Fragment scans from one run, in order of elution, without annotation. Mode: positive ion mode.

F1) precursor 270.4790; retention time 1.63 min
- 83.0518, 79
- 92.0582, 75
- 95.0632, 148
- 107.0563, 77
- 108.0568, 139
- 109.0600, 135
- 110.0710, 1000
- 113.0727, 70
- 116.0684, 125
- 119.0522, 210
- 133.0640, 93
- 135.0656, 79
- 136.0467, 115
- 136.0763, 329
- 140.1076, 154
- 148.0474, 70
- 156.0989, 113
- 158.0931, 71
- 161.0845, 79
- 162.0539, 169
- 170.0602, 75
- 172.9281, 82
- 174.0874, 99
- 175.1188, 424
- 177.1151, 72
- 181.0754, 112
- 181.1083, 125
- 183.1290, 92
- 201.1214, 495
- 202.1198, 111
- 206.9387, 70
- 211.1514, 97
- 223.1030, 76
- 225.0941, 107
- 228.1046, 203
- 253.0900, 72

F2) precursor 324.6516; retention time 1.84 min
- 86.0982, 40
- 91.0544, 66
- 92.0589, 42
- 108.0565, 37
- 110.0278, 38
- 110.0713, 1000
- 111.0733, 64
- 128.9766, 36
- 135.0710, 36
- 136.0512, 81
- 136.0757, 216
- 137.0768, 48
- 146.0628, 57
- 162.0514, 56
- 163.0588, 40
- 166.0557, 126
- 174.0995, 53
- 181.1064, 65
- 184.9824, 36
- 202.0912, 36
- 206.0470, 57
- 212.0886, 50
- 228.1120, 326
- 232.1221, 63
- 235.0799, 37
- 237.1379, 36
- 241.1189, 38
- 253.0931, 261
- 271.1060, 70
- 273.1364, 184
- 278.1245, 37
- 284.1008, 172
- 285.1060, 48
- 299.1153, 157
- 301.1294, 121
- 302.1274, 81

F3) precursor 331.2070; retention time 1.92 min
- 102.0389, 65
- 105.0338, 285
- 149.0600, 1000
- 150.0615, 52
- 151.9296, 51
- 161.0392, 54
- 179.0056, 54
- 202.1354, 43
- 213.0782, 40
- 229.0853, 41
- 261.0998, 70
- 329.1933, 93

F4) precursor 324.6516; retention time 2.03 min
- 91.0558, 39
- 93.0443, 31
- 107.0534, 75
- 109.0640, 29
- 110.0718, 1000
- 110.1370, 29
- 111.0757, 59
- 113.0641, 28
- 119.0472, 41
- 120.0576, 53
- 122.0709, 36
- 134.0706, 30
- 136.0511, 55
- 136.0758, 246
- 145.0643, 28
- 146.0576, 56
- 147.0393, 37
- 162.0591, 51
- 164.0455, 35
- 166.0597, 109
- 172.0739, 40
- 181.1073, 130
- 207.0869, 36
- 219.1063, 40
- 228.1116, 206
- 229.1053, 33
- 237.1281, 36
- 240.1123, 76
- 253.0920, 241
- 273.1345, 131
- 274.1348, 48
- 275.1430, 34
- 284.0994, 157
- 299.1147, 140
- 301.1306, 275
- 302.1332, 49

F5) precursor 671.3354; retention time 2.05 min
- 80.9524, 80
- 110.0696, 118
- 164.1165, 60
- 166.0635, 91
- 167.0933, 79
- 195.0874, 127
- 196.0935, 66
- 210.1400, 57
- 211.1257, 63
- 219.1310, 99
- 222.0867, 245
- 237.1373, 76
- 238.1319, 60
- 239.1133, 1000
- 316.1432, 57
- 334.1706, 89
- 335.1705, 61
- 338.1806, 394
- 339.1920, 56
- 380.1321, 95
- 396.1602, 55
- 423.1774, 57
- 424.1633, 151
- 435.2263, 59
- 453.2124, 137
- 454.2342, 65
- 462.6518, 58
- 467.1976, 69
- 535.5651, 63
- 557.1973, 271
- 593.2750, 64
- 619.3256, 59
- 623.0458, 92
- 626.2818, 91
- 635.3098, 57
- 671.3442, 452

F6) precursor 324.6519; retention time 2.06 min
- 91.0531, 29
- 93.0459, 32
- 95.0579, 28
- 110.0721, 1000
- 111.0739, 48
- 119.0491, 58
- 135.0642, 22
- 136.0516, 21
- 136.0759, 176
- 138.0641, 37
- 146.0663, 31
- 147.0442, 31
- 159.0689, 23
- 164.0768, 25
- 166.0598, 72
- 174.0885, 21
- 176.0838, 20
- 181.1049, 65
- 182.1051, 22
- 192.1003, 34
- 201.1207, 23
- 217.0757, 20
- 228.1130, 229
- 229.1120, 31
- 237.1210, 27
- 240.1115, 25
- 241.1181, 24
- 253.0911, 121
- 271.1073, 48
- 273.1357, 64
- 274.1440, 25
- 284.1026, 127
- 299.1115, 83
- 300.1176, 33
- 301.1277, 185
- 302.1297, 38

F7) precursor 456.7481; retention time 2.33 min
- 136.0602, 134
- 157.0968, 1000
- 158.0956, 216
- 169.0573, 103
- 171.1125, 369
- 172.0716, 132
- 173.0897, 169
- 175.1182, 378
- 181.0952, 293
- 182.1013, 109
- 183.1486, 342
- 185.0909, 876
- 186.0846, 217
- 199.1048, 519
- 200.1101, 99
- 215.1102, 252
- 232.1373, 116
- 243.1029, 137
- 252.1331, 113
- 269.1224, 196
- 270.1070, 99
- 280.1642, 108
- 281.1716, 92
- 298.1779, 229
- 299.1772, 92
- 308.1684, 139
- 312.1237, 153
- 313.1289, 98
- 329.1571, 385
- 383.1689, 152
- 384.1843, 120
- 385.1809, 129
- 400.1909, 92
- 417.2170, 245
- 418.2208, 110
- 441.2058, 106

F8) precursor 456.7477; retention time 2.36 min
- 112.0882, 59
- 115.0849, 81
- 145.1000, 90
- 155.0799, 104
- 157.0962, 1000
- 158.0943, 129
- 171.1116, 191
- 172.0689, 71
- 173.0969, 74
- 175.1171, 157
- 181.0963, 197
- 183.1485, 224
- 184.1493, 44
- 185.0909, 702
- 186.0927, 88
- 199.1057, 242
- 211.1435, 48
- 215.1114, 127
- 232.1384, 162
- 242.1225, 56
- 243.1064, 53
- 252.1329, 171
- 269.1258, 55
- 270.1061, 86
- 280.1631, 64
- 286.1493, 51
- 287.1411, 50
- 298.1752, 79
- 308.1610, 131
- 311.1389, 69
- 312.1286, 118
- 329.1591, 157
- 346.1801, 59
- 383.1641, 55
- 384.1855, 52
- 417.2226, 262

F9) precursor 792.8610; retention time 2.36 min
- 85.0247, 75
- 121.0255, 112
- 126.0587, 192
- 128.0656, 89
- 138.0539, 369
- 144.0626, 298
- 167.0357, 273
- 170.0780, 122
- 179.0308, 92
- 185.0975, 255
- 186.0729, 834
- 196.0576, 86
- 197.0403, 259
- 198.0422, 115
- 204.0850, 492
- 205.0911, 105
- 206.0359, 74
- 215.0520, 228
- 232.0793, 124
- 290.0865, 941
- 291.0860, 110
- 308.0977, 289
- 364.7061, 103
- 366.1421, 118
- 367.1361, 97
- 409.7071, 81
- 411.7077, 94
- 456.7439, 511
- 457.2497, 91
- 558.2870, 1000
- 558.7892, 422
- 559.2866, 168
- 615.3262, 197
- 639.3047, 197
- 640.3000, 79
- 641.3063, 73

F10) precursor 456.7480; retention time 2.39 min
- 86.0970, 48
- 116.0699, 50
- 145.0966, 96
- 155.0808, 100
- 157.0966, 1000
- 158.0939, 340
- 171.1111, 298
- 172.0705, 48
- 172.1096, 63
- 173.0908, 66
- 175.1184, 220
- 181.0968, 199
- 183.1475, 174
- 185.0915, 695
- 186.0887, 119
- 187.0935, 45
- 199.1067, 221
- 211.1425, 77
- 215.1119, 125
- 232.1387, 108
- 243.1092, 45
- 252.1323, 115
- 269.1235, 69
- 270.1417, 90
- 280.1650, 108
- 287.1295, 63
- 298.1754, 62
- 308.1629, 115
- 312.1307, 193
- 329.1542, 159
- 346.1800, 63
- 383.1732, 61
- 384.1815, 68
- 400.1927, 61
- 417.2184, 189
- 418.2190, 50

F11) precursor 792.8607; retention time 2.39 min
- 126.0529, 217
- 138.0550, 89
- 144.0621, 120
- 145.0692, 96
- 151.0351, 98
- 157.0978, 110
- 167.0326, 336
- 168.0623, 154
- 175.1124, 87
- 179.0348, 73
- 185.0909, 118
- 186.0759, 808
- 188.0566, 72
- 197.0429, 291
- 198.0373, 70
- 204.0868, 1000
- 205.0886, 188
- 214.0707, 77
- 215.0587, 115
- 224.0563, 77
- 236.0535, 80
- 272.0773, 144
- 290.0863, 970
- 291.0815, 77
- 308.0944, 135
- 366.1375, 157
- 417.2215, 76
- 456.7466, 314
- 558.2852, 910
- 558.7885, 434
- 559.2843, 72
- 615.3165, 331
- 616.3188, 107
- 639.3145, 187
- 639.8119, 132
- 792.8649, 91

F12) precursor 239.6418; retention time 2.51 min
- 91.0516, 29
- 93.0705, 35
- 98.0594, 59
- 103.0554, 258
- 104.0558, 25
- 112.0865, 191
- 113.0714, 86
- 120.0802, 1000
- 121.0830, 128
- 127.0862, 183
- 129.1013, 33
- 131.0471, 20
- 140.0835, 23
- 152.0817, 29
- 154.0955, 28
- 155.0810, 61
- 157.1079, 25
- 169.1072, 198
- 186.1337, 220
- 187.1360, 22
- 197.1023, 74
- 214.1274, 157

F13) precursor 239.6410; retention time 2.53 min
- 91.0561, 27
- 93.0703, 20
- 98.0594, 62
- 103.0550, 287
- 104.0583, 24
- 107.0468, 38
- 109.0774, 31
- 112.0866, 80
- 113.0717, 71
- 119.0724, 27
- 120.0803, 1000
- 121.0845, 91
- 126.1022, 21
- 127.0856, 196
- 128.0836, 23
- 131.0493, 27
- 140.0803, 44
- 152.0803, 31
- 154.0946, 22
- 155.0799, 55
- 157.1082, 28
- 166.0867, 34
- 169.1074, 281
- 186.1346, 204
- 187.1321, 27
- 197.1016, 93
- 214.1291, 145
- 215.1329, 24

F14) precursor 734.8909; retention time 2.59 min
- 84.0424, 23
- 129.1059, 26
- 147.0760, 103
- 199.0279, 26
- 209.0883, 38
- 226.1181, 33
- 244.1284, 1000
- 245.1286, 62
- 245.1641, 36
- 281.1313, 23
- 355.1598, 59
- 355.2010, 32
- 363.1845, 25
- 367.2059, 24
- 371.6621, 23
- 372.1801, 70
- 414.7108, 27
- 426.2141, 36
- 440.9415, 23
- 441.7468, 23
- 442.2223, 24
- 450.2510, 39
- 450.7591, 43
- 464.2520, 26
- 465.2698, 25
- 472.7817, 23
- 474.9448, 23
- 477.7619, 23
- 515.2747, 23
- 527.3152, 29
- 537.7797, 23
- 573.2501, 27
- 613.8293, 27
- 622.0280, 47
- 725.8834, 25
- 734.8895, 151

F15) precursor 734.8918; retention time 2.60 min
- 89.0729, 28
- 101.0687, 42
- 115.0868, 47
- 127.0873, 26
- 147.0802, 116
- 157.0827, 25
- 181.0969, 39
- 208.1054, 38
- 209.0896, 41
- 214.1241, 25
- 227.1039, 60
- 244.1276, 1000
- 245.1315, 147
- 328.1642, 30
- 349.1874, 25
- 352.1974, 25
- 354.1802, 63
- 355.1638, 28
- 372.1919, 42
- 450.2491, 84
- 453.2823, 31
- 455.7325, 39
- 465.2578, 27
- 471.2945, 29
- 473.1602, 44
- 476.9116, 29
- 491.2665, 28
- 514.7953, 29
- 532.2789, 30
- 537.0490, 27
- 557.8168, 36
- 601.2904, 30
- 613.8402, 37
- 700.3132, 41
- 726.3350, 26
- 734.8928, 201

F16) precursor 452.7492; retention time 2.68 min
- 112.0796, 125
- 127.0866, 51
- 130.0858, 746
- 140.0796, 115
- 141.0668, 89
- 155.1157, 150
- 157.0968, 129
- 158.0901, 207
- 160.0768, 96
- 171.1477, 173
- 173.1279, 363
- 175.1103, 368
- 176.1199, 54
- 181.0970, 89
- 183.1074, 72
- 185.0915, 497
- 195.1122, 63
- 199.1446, 167
- 201.1200, 83
- 203.1045, 322
- 204.1128, 52
- 205.1007, 70
- 212.1378, 283
- 215.1121, 55
- 230.1518, 66
- 231.1141, 147
- 233.0939, 126
- 255.1449, 1000
- 256.1511, 96
- 272.1709, 306
- 284.1571, 166
- 312.1667, 132
- 331.2045, 62
- 332.1608, 51
- 356.1911, 131
- 357.1981, 68

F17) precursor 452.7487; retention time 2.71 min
- 104.0533, 104
- 112.0743, 205
- 130.0857, 639
- 131.0869, 126
- 139.0866, 67
- 140.0805, 202
- 141.0636, 101
- 155.0804, 77
- 155.1172, 117
- 157.0939, 209
- 158.0898, 225
- 160.0776, 161
- 167.0760, 66
- 171.1502, 260
- 173.1263, 299
- 175.1102, 517
- 181.0962, 62
- 185.0902, 590
- 199.1446, 228
- 203.1137, 302
- 205.0945, 66
- 212.1429, 135
- 215.1191, 91
- 230.1460, 79
- 231.1167, 109
- 233.0926, 64
- 255.1434, 1000
- 256.1480, 167
- 272.1692, 240
- 284.1602, 219
- 285.1638, 70
- 312.1711, 147
- 338.1854, 67
- 356.1895, 210
- 373.2156, 88
- 443.2017, 77

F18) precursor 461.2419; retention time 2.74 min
- 86.1147, 93
- 114.0924, 69
- 120.0802, 1000
- 121.0808, 84
- 129.1008, 330
- 130.1098, 95
- 141.0146, 65
- 169.0961, 103
- 173.1228, 67
- 175.1202, 118
- 186.1268, 68
- 186.9881, 75
- 189.0835, 190
- 196.0704, 66
- 200.1379, 93
- 202.1194, 70
- 225.0986, 77
- 226.0891, 69
- 233.1628, 229
- 234.1624, 103
- 239.1485, 87
- 243.1444, 93
- 257.1605, 95
- 260.0634, 71
- 261.1602, 100
- 273.1544, 117
- 283.1079, 141
- 287.1648, 69
- 313.1113, 123
- 314.1858, 72
- 354.1692, 78
- 366.1549, 72
- 401.1769, 66
- 445.2513, 301
- 453.3297, 68
- 459.2149, 98

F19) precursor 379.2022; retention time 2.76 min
- 98.0597, 72
- 112.0860, 221
- 116.0700, 1000
- 117.0718, 67
- 120.0805, 753
- 126.0549, 93
- 127.0886, 56
- 140.0813, 124
- 151.1211, 91
- 155.0811, 208
- 157.1075, 133
- 166.1347, 113
- 167.1181, 262
- 172.0813, 62
- 177.1011, 108
- 185.0910, 75
- 192.1115, 225
- 193.1451, 63
- 194.1277, 94
- 195.1116, 431
- 203.1015, 300
- 209.1387, 401
- 212.1369, 75
- 237.1334, 361
- 243.0862, 94
- 252.1344, 143
- 254.1599, 270
- 274.1548, 296
- 275.1587, 66
- 302.1484, 67
- 316.1743, 83
- 351.2124, 106
- 361.1848, 144
- 363.2137, 192
- 371.2080, 274
- 372.2124, 59

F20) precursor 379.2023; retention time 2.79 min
- 98.0606, 188
- 103.0545, 88
- 112.0872, 364
- 116.0706, 1000
- 117.0738, 75
- 120.0806, 823
- 121.0835, 85
- 126.0539, 94
- 127.0855, 66
- 140.0815, 162
- 151.1221, 109
- 155.0808, 175
- 157.1070, 245
- 167.1169, 255
- 172.1058, 70
- 177.1012, 83
- 192.1116, 214
- 194.1283, 153
- 195.1122, 471
- 203.1015, 294
- 207.1136, 94
- 209.1386, 406
- 212.1386, 103
- 221.1381, 73
- 237.1338, 499
- 238.1394, 60
- 252.1335, 156
- 254.1605, 245
- 255.1614, 56
- 274.1532, 338
- 316.1770, 150
- 317.1617, 64
- 351.2139, 93
- 361.1849, 227
- 363.2131, 234
- 371.2051, 386

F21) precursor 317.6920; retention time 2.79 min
- 105.0349, 113
- 109.0748, 54
- 112.0870, 243
- 113.0712, 89
- 116.0676, 103
- 120.0819, 1000
- 121.0804, 116
- 127.0862, 106
- 129.1024, 160
- 132.0848, 57
- 139.0834, 54
- 149.0601, 145
- 152.0782, 52
- 154.0937, 90
- 155.0829, 107
- 158.0930, 173
- 169.1078, 208
- 175.1165, 310
- 180.0824, 63
- 186.1312, 86
- 190.0964, 189
- 197.1010, 138
- 209.1249, 57
- 214.1270, 153
- 219.1503, 68
- 226.1506, 55
- 259.1129, 58
- 263.1356, 84
- 268.1753, 49
- 271.1619, 54
- 285.2050, 309
- 305.1586, 118
- 306.1618, 86
- 313.1927, 135
- 314.1788, 95
- 317.6964, 83

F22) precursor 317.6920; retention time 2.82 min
- 103.0532, 126
- 105.0322, 47
- 110.0592, 42
- 112.0882, 161
- 116.0687, 87
- 120.0801, 1000
- 121.0830, 158
- 127.0871, 97
- 129.1007, 192
- 130.1004, 98
- 139.0885, 41
- 140.0796, 81
- 149.0597, 88
- 150.0678, 51
- 152.0780, 37
- 154.0934, 38
- 155.0801, 113
- 157.1014, 90
- 158.0917, 167
- 169.1070, 382
- 169.1403, 39
- 175.1191, 227
- 176.1194, 39
- 180.0730, 42
- 186.1316, 78
- 187.1370, 38
- 190.0970, 117
- 191.0974, 44
- 197.1020, 236
- 214.1291, 171
- 226.1469, 50
- 268.1768, 124
- 285.2008, 465
- 305.1581, 109
- 313.1949, 210
- 314.1719, 51

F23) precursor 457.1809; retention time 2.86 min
- 112.0907, 39
- 115.0869, 32
- 118.0849, 46
- 120.0793, 26
- 129.0653, 45
- 155.0807, 41
- 169.1094, 66
- 171.0784, 24
- 183.1125, 133
- 184.1132, 36
- 187.1085, 43
- 197.1013, 168
- 211.1035, 43
- 214.1343, 62
- 228.1319, 93
- 229.1165, 152
- 239.1235, 28
- 240.0981, 31
- 282.1923, 66
- 294.1418, 68
- 299.2160, 62
- 310.1880, 50
- 327.2097, 79
- 339.1598, 38
- 340.1504, 37
- 344.2383, 33
- 353.2283, 35
- 370.2546, 198
- 371.2666, 31
- 421.1990, 120
- 425.2118, 142
- 426.2238, 38
- 427.2190, 25
- 442.2405, 952
- 443.2435, 185
- 457.1805, 1000

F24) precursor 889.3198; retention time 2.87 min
- 136.0745, 134
- 159.0767, 85
- 175.1168, 106
- 187.0712, 280
- 231.0599, 171
- 246.1550, 388
- 251.0997, 87
- 279.0987, 116
- 302.0987, 260
- 346.0847, 181
- 361.1801, 142
- 394.1225, 94
- 399.1136, 91
- 417.1252, 475
- 418.1279, 111
- 509.1484, 140
- 534.1795, 84
- 552.1918, 242
- 561.2986, 258
- 580.1888, 224
- 581.1903, 84
- 676.3253, 89
- 677.2032, 120
- 695.2150, 216
- 696.2173, 72
- 777.3732, 89
- 824.2582, 298
- 825.2571, 98
- 840.8284, 73
- 849.3403, 815
- 849.8404, 602
- 850.3434, 287
- 850.8428, 74
- 874.4266, 1000
- 875.4284, 439
- 876.4296, 142

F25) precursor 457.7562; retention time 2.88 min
- 84.0448, 71
- 86.0986, 60
- 101.0696, 88
- 112.0904, 61
- 115.0893, 76
- 143.1182, 53
- 155.0855, 74
- 157.1066, 61
- 169.1072, 125
- 170.1082, 48
- 180.0669, 62
- 183.1139, 142
- 197.1032, 195
- 202.0624, 58
- 209.1435, 52
- 214.1378, 52
- 228.1322, 161
- 229.1135, 191
- 294.1418, 91
- 299.2217, 133
- 300.2179, 52
- 310.1935, 75
- 311.2060, 55
- 327.2126, 143
- 328.2077, 48
- 331.2065, 62
- 344.2503, 55
- 353.2286, 105
- 370.2519, 295
- 387.6502, 55
- 391.2300, 52
- 425.2062, 207
- 426.2068, 66
- 442.2408, 1000
- 443.2429, 261
- 444.2461, 82

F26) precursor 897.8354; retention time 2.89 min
- 136.0747, 154
- 175.1191, 84
- 187.0690, 171
- 246.1568, 578
- 279.0964, 110
- 302.0963, 208
- 346.0879, 91
- 361.1786, 130
- 399.1147, 73
- 408.1418, 65
- 417.1262, 202
- 474.2625, 65
- 546.1666, 59
- 552.1930, 85
- 553.1944, 59
- 561.3038, 130
- 562.3093, 88
- 580.1908, 119
- 695.2104, 148
- 696.2141, 55
- 767.3080, 62
- 777.3766, 83
- 824.2606, 240
- 825.2687, 68
- 849.3376, 683
- 849.8369, 506
- 850.3423, 311
- 850.8359, 104
- 860.3324, 1000
- 860.8355, 836
- 861.3252, 218
- 861.8331, 126
- 874.4234, 792
- 875.4270, 450
- 876.4340, 85
- 895.4383, 61

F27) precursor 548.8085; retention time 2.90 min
- 127.0863, 312
- 147.0760, 179
- 155.0803, 599
- 171.1110, 77
- 183.1481, 1000
- 184.1517, 81
- 185.1630, 93
- 197.1015, 63
- 201.1194, 72
- 211.1421, 470
- 213.1574, 92
- 225.1591, 64
- 229.1159, 94
- 240.0959, 151
- 240.1701, 217
- 258.1095, 70
- 268.1646, 396
- 286.1504, 170
- 308.1364, 134
- 325.1614, 83
- 326.1473, 60
- 339.2394, 87
- 342.1974, 58
- 343.1721, 98
- 353.2542, 107
- 360.1979, 339
- 367.2323, 71
- 454.2127, 60
- 463.7532, 382
- 464.2546, 157
- 471.2283, 208
- 472.2303, 59
- 488.2549, 423
- 489.2431, 250
- 490.2491, 68
- 492.2651, 101

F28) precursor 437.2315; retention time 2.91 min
- 110.0708, 626
- 120.0808, 464
- 121.0835, 105
- 129.1031, 116
- 138.0652, 108
- 140.1065, 102
- 146.0604, 91
- 165.0778, 222
- 166.0592, 167
- 166.0850, 338
- 167.0874, 115
- 179.0888, 174
- 186.1256, 90
- 189.0784, 127
- 190.0609, 226
- 193.0655, 116
- 207.0867, 243
- 217.0695, 292
- 218.0555, 135
- 221.1249, 90
- 224.1149, 194
- 224.1764, 172
- 235.0822, 1000
- 252.1081, 884
- 253.1076, 128
- 266.1562, 217
- 267.1322, 171
- 276.1443, 170
- 287.1417, 95
- 304.1355, 93
- 321.1830, 113
- 322.1863, 92
- 332.1769, 115
- 346.1538, 107
- 363.1747, 116
- 380.2039, 111

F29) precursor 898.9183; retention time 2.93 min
- 129.1021, 47
- 175.1167, 38
- 189.0861, 22
- 217.0809, 97
- 226.1182, 22
- 231.0963, 17
- 244.1277, 51
- 300.1188, 39
- 318.1290, 53
- 328.1141, 14
- 346.1236, 46
- 429.1596, 24
- 445.2506, 71
- 446.2535, 14
- 447.1682, 30
- 544.1913, 17
- 562.1979, 40
- 563.2008, 16
- 574.2908, 27
- 618.3200, 46
- 618.8243, 25
- 661.3278, 84
- 662.3305, 30
- 675.8354, 34
- 676.3320, 19
- 690.2903, 20
- 747.3196, 17
- 774.4106, 44
- 775.4191, 14
- 790.8805, 51
- 791.3801, 51
- 791.8857, 22
- 876.3588, 25
- 889.9163, 32
- 890.4124, 23
- 898.9174, 1000

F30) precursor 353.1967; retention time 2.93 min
- 86.0950, 96
- 95.0791, 73
- 103.0537, 153
- 107.0477, 69
- 110.0718, 1000
- 119.0472, 83
- 120.0803, 684
- 123.0553, 102
- 129.1015, 177
- 136.0791, 69
- 140.1113, 130
- 140.1389, 68
- 141.0639, 190
- 156.0772, 91
- 158.0915, 145
- 166.0874, 199
- 179.0941, 97
- 183.0855, 75
- 184.1178, 87
- 189.0753, 123
- 189.1094, 75
- 190.0574, 71
- 207.0868, 183
- 212.1551, 68
- 221.1291, 69
- 235.0834, 221
- 252.1066, 167
- 253.1233, 68
- 276.1450, 89
- 278.1206, 92
- 305.1327, 102
- 306.1231, 94
- 322.1778, 81
- 323.1415, 103
- 334.1742, 153
- 340.1707, 78

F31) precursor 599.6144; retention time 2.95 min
- 102.0546, 82
- 120.0804, 557
- 129.0656, 106
- 129.1018, 386
- 144.0652, 86
- 158.0917, 185
- 171.0756, 412
- 172.0729, 88
- 173.0554, 91
- 175.1181, 301
- 186.1248, 110
- 187.0701, 110
- 189.0859, 599
- 199.0699, 126
- 203.1009, 134
- 217.0806, 646
- 226.1188, 203
- 231.0973, 114
- 243.1430, 172
- 244.1281, 170
- 257.1603, 111
- 300.1162, 136
- 314.1809, 114
- 318.1267, 111
- 328.1132, 93
- 331.2048, 93
- 346.1237, 134
- 354.1758, 105
- 370.1356, 84
- 371.2014, 104
- 388.2280, 194
- 428.2234, 109
- 445.2506, 1000
- 446.2539, 197
- 574.2917, 436
- 575.2989, 114

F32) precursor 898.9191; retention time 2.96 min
- 129.1011, 51
- 175.1174, 56
- 189.0901, 30
- 199.0688, 23
- 203.1000, 31
- 217.0804, 103
- 218.0822, 33
- 226.1157, 32
- 231.0941, 36
- 244.1281, 68
- 300.1183, 68
- 318.1306, 89
- 319.1341, 23
- 346.1234, 90
- 403.1525, 26
- 429.1594, 37
- 445.2511, 93
- 447.1727, 44
- 544.1834, 29
- 562.1978, 90
- 574.3005, 44
- 618.3225, 83
- 618.8312, 26
- 661.3254, 105
- 662.3398, 39
- 675.8350, 25
- 690.2999, 29
- 747.3148, 32
- 774.4041, 62
- 775.4277, 27
- 790.8863, 49
- 791.3860, 56
- 876.3563, 42
- 889.9164, 35
- 890.4095, 44
- 898.9183, 1000

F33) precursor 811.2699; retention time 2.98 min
- 136.0754, 154
- 159.0759, 111
- 170.0435, 154
- 171.1122, 96
- 173.1278, 120
- 187.0699, 456
- 201.1225, 144
- 203.0656, 99
- 205.0810, 856
- 229.1163, 141
- 231.0602, 123
- 279.0972, 130
- 296.1232, 143
- 302.0971, 231
- 314.1338, 359
- 316.1479, 129
- 318.1647, 121
- 346.0881, 219
- 383.1548, 244
- 394.1235, 173
- 401.1656, 301
- 417.1236, 385
- 496.2382, 146
- 509.1482, 157
- 514.2490, 157
- 552.1944, 160
- 580.1876, 190
- 629.2761, 614
- 630.2804, 191
- 677.2087, 98
- 695.2153, 323
- 696.2197, 113
- 718.3253, 1000
- 719.3281, 367
- 720.3251, 94
- 806.2489, 148

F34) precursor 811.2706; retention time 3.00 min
- 136.0751, 212
- 141.0657, 125
- 159.0753, 194
- 170.0445, 163
- 173.1273, 146
- 187.0705, 480
- 199.1075, 139
- 201.1220, 134
- 203.0652, 136
- 205.0808, 902
- 229.1171, 164
- 231.0604, 134
- 245.0745, 127
- 251.1010, 112
- 279.0981, 145
- 296.1224, 146
- 302.0965, 237
- 314.1332, 339
- 316.1489, 148
- 346.0862, 298
- 383.1566, 277
- 394.1234, 126
- 399.1161, 108
- 401.1661, 399
- 402.7208, 120
- 417.1244, 461
- 496.2404, 142
- 514.2495, 167
- 552.1931, 188
- 580.1895, 182
- 629.2751, 562
- 630.2817, 171
- 695.2165, 242
- 718.3245, 1000
- 719.3290, 346
- 806.2464, 139

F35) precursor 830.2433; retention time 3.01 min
- 136.0751, 54
- 141.0648, 104
- 159.0750, 130
- 187.0702, 265
- 203.0656, 62
- 205.0816, 291
- 229.1166, 70
- 302.0984, 119
- 314.1358, 59
- 316.1479, 68
- 346.0892, 63
- 417.1228, 199
- 552.1879, 86
- 580.1857, 98
- 629.2796, 116
- 674.2319, 60
- 695.2134, 54
- 697.2324, 88
- 697.7380, 59
- 718.3270, 226
- 719.3300, 100
- 740.3046, 103
- 745.7411, 114
- 746.2446, 105
- 754.7516, 67
- 755.2499, 66
- 781.2634, 60
- 782.2810, 190
- 782.7861, 87
- 790.2642, 1000
- 790.7678, 765
- 791.2695, 387
- 791.7783, 69
- 793.2722, 333
- 793.7736, 186
- 824.2617, 148

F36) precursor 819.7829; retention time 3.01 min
- 136.0744, 260
- 141.0647, 112
- 159.0751, 237
- 170.0428, 119
- 187.0694, 395
- 205.0808, 1000
- 229.1184, 180
- 231.0601, 151
- 245.0774, 134
- 279.1347, 115
- 296.1225, 108
- 302.0976, 319
- 314.1370, 235
- 316.1432, 155
- 346.0874, 271
- 383.1545, 207
- 394.1197, 117
- 401.1649, 201
- 402.1745, 130
- 416.7540, 101
- 417.1253, 390
- 420.2245, 144
- 496.2416, 104
- 509.1548, 115
- 514.2508, 129
- 552.1950, 123
- 580.1912, 264
- 629.2784, 321
- 630.2850, 115
- 677.2131, 121
- 695.2208, 192
- 718.3250, 884
- 719.3295, 302
- 740.3099, 171
- 782.2802, 146
- 782.7828, 108

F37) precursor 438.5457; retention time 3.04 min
- 86.0979, 97
- 110.0711, 1000
- 111.0700, 60
- 112.0848, 60
- 115.0476, 65
- 129.1013, 58
- 132.1020, 64
- 136.0745, 165
- 143.1174, 349
- 144.1198, 41
- 152.0824, 40
- 157.0603, 44
- 171.1088, 45
- 181.1084, 49
- 187.1030, 40
- 217.1087, 43
- 225.0979, 43
- 234.1320, 43
- 253.0913, 180
- 273.1338, 52
- 277.1385, 225
- 294.1692, 92
- 301.1248, 42
- 316.1545, 56
- 334.1753, 241
- 334.6780, 50
- 340.1268, 46
- 357.1739, 40
- 367.1755, 41
- 367.2137, 71
- 384.1823, 70
- 392.1666, 49
- 395.2159, 40
- 406.1826, 69
- 435.2023, 135
- 435.7037, 52

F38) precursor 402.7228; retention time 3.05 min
- 105.0667, 421
- 110.0707, 503
- 116.0688, 131
- 118.0689, 133
- 120.0820, 233
- 130.0854, 265
- 136.0758, 550
- 158.0896, 291
- 175.1199, 327
- 183.1501, 123
- 185.1045, 184
- 195.1083, 248
- 196.1441, 125
- 197.1260, 281
- 198.0856, 133
- 208.1099, 164
- 212.1152, 736
- 214.1557, 137
- 216.0989, 213
- 225.1680, 248
- 233.1634, 224
- 237.1360, 514
- 238.1354, 120
- 244.1648, 334
- 254.1608, 211
- 257.1403, 1000
- 258.1436, 120
- 261.1255, 131
- 285.1331, 630
- 286.1396, 349
- 322.2286, 121
- 345.2250, 308
- 352.2177, 152
- 380.2061, 736
- 381.2109, 204
- 398.2129, 205

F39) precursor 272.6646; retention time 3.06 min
- 83.0610, 39
- 84.0824, 95
- 93.0489, 53
- 95.0593, 26
- 110.0713, 1000
- 111.0746, 46
- 118.0678, 31
- 120.0799, 171
- 121.0386, 29
- 129.1022, 101
- 130.0643, 145
- 130.0865, 24
- 138.0668, 27
- 139.0838, 28
- 165.0743, 37
- 168.0924, 24
- 183.0941, 40
- 185.1060, 51
- 195.0908, 22
- 197.1623, 21
- 212.1171, 315
- 213.1168, 71
- 232.0834, 23
- 240.1087, 43
- 257.1390, 151
- 258.1391, 50

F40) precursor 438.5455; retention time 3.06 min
- 86.0987, 61
- 110.0711, 1000
- 111.0738, 73
- 132.1015, 48
- 136.0766, 116
- 137.0841, 46
- 143.1169, 506
- 157.0604, 62
- 181.1036, 45
- 201.1217, 53
- 213.1348, 57
- 216.1220, 51
- 225.0968, 86
- 235.0827, 50
- 241.1287, 55
- 247.1264, 54
- 252.1450, 64
- 253.0928, 214
- 259.1288, 46
- 277.1394, 227
- 284.1028, 58
- 294.1674, 129
- 301.1328, 44
- 322.1211, 76
- 334.1727, 172
- 339.1410, 46
- 340.1222, 111
- 367.2221, 143
- 377.1986, 58
- 384.1878, 104
- 391.6818, 79
- 395.2151, 64
- 405.6809, 85
- 414.6897, 52
- 435.2013, 215
- 435.7040, 47

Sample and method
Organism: Mus musculus
Mass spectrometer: impact
Material: caecum tissue
Extract: methanol-water (1:1)
Method: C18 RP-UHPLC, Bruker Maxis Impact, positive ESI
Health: colorectal cancer
Study: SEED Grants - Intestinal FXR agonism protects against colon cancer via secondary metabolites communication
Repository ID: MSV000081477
